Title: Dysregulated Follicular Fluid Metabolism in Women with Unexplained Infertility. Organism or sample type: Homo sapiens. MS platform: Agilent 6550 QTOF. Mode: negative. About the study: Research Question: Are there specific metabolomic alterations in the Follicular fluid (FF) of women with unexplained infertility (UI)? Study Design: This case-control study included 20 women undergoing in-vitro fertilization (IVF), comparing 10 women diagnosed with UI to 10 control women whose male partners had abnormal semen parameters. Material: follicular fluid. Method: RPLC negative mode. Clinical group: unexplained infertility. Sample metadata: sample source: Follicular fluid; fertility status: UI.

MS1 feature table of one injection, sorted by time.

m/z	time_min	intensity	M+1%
158.9183	17.45	3.1e3	-
228.8638	17.45	2.1e3	-
314.8775	17.45	1.3e3	-
136.9127	17.45	1.2e3	-
236.8956	17.45	7.3e2	-
238.8926	17.45	5.3e2	-
186.9135	17.47	6.9e2	-
147.9059	17.47	4.6e2	-
224.8489	17.47	4.1e2	-
242.8201	17.47	3.2e2	-
176.8856	17.48	1.8e3	-
312.8806	17.48	1.5e3	-
178.8814	17.48	1.2e3	-
179.8404	17.48	8.8e2	-
230.8613	17.48	6.0e2	-
122.9842	17.48	5.3e2	-
168.8511	17.50	1.6e3	-
166.8550	17.50	1.3e3	-
200.9193	17.50	1.1e3	-
197.0003	17.50	2.8e2	-
170.9437	17.52	1.6e3	-
177.8425	17.52	8.1e2	-
220.9814	17.52	4.7e2	-
189.8689	17.52	3.8e2	-
190.8898	17.53	2.1e3	-
202.9589	17.53	9.2e2	-
222.8487	17.53	6.2e2	-
100.9558	17.53	4.1e2	-
118.9456	17.53	3.6e2	-
144.9450	17.55	1.9e3	-
154.9580	17.55	1.5e3	-
180.9736	17.55	1.2e3	-
182.9527	17.55	1.0e3	-
114.9534	17.55	9.3e2	-
256.8211	17.55	4.7e2	-
176.9605	17.55	4.0e2	-
288.8732	17.55	3.8e2	-
128.0344	17.55	2.9e2	-
130.9236	17.57	2.8e3	-
170.9430	17.57	1.7e3	-
168.9475	17.57	1.5e3	-
212.8933	17.57	1.4e3	-
186.8730	17.57	4.8e2	-
181.8366	17.57	4.2e2	-
152.9772	17.60	1.1e3	-
220.8479	17.60	7.5e2	-
280.9363	17.60	6.1e2	-
225.8438	17.60	5.5e2	-
159.8583	17.60	5.4e2	-
310.9108	17.60	3.7e2	-
172.9247	17.62	3.5e3	-
210.8970	17.62	2.8e3	-
270.9072	17.62	2.3e3	-
168.8355	17.62	1.4e3	-
192.8858	17.62	1.4e3	-
200.9606	17.62	9.5e2	-
272.9020	17.62	8.1e2	-
122.8927	17.62	7.8e2	-
331.9181	17.62	6.5e2	-
178.9558	17.62	5.1e2	-
222.8451	17.62	5.1e2	-
114.9307	17.62	4.7e2	-
279.2317	17.62	4.2e2	-
278.9409	17.62	3.0e2	-
214.9250	17.63	8.1e2	-
250.8955	17.63	6.3e2	-
253.8247	17.63	4.9e2	-
112.9845	17.63	3.4e2	-
193.9303	17.63	3.3e2	-
146.0241	17.63	3.2e2	-
205.8374	17.65	1.0e3	-
311.8808	17.65	5.0e2	-
230.9547	17.65	4.6e2	-
220.9255	17.67	1.6e3	-
218.9291	17.67	1.5e3	-
158.9506	17.67	1.4e3	-
222.9219	17.67	6.0e2	-
258.8184	17.67	4.4e2	-
194.9273	17.68	2.1e3	-
254.9380	17.68	1.6e3	-
116.9495	17.68	8.7e2	-
115.9189	17.68	5.6e2	-
138.9437	17.68	5.4e2	-
234.9304	17.70	3.0e3	-
208.9009	17.70	2.3e3	-
207.8349	17.70	9.8e2	-
170.8469	17.70	9.0e2	-
332.9166	17.70	6.8e2	-
108.9866	17.70	3.3e2	-
268.9112	17.72	1.1e3	-
208.9330	17.72	7.0e2	-
296.9064	17.72	5.4e2	-
388.8782	17.72	3.2e2	-
252.9414	17.73	1.4e3	-
184.9490	17.73	1.4e3	-
272.9042	17.73	9.8e2	-
210.9305	17.73	5.3e2	-
216.9204	17.75	1.0e3	-
252.9930	17.75	6.6e2	-
176.9126	17.77	1.3e3	-
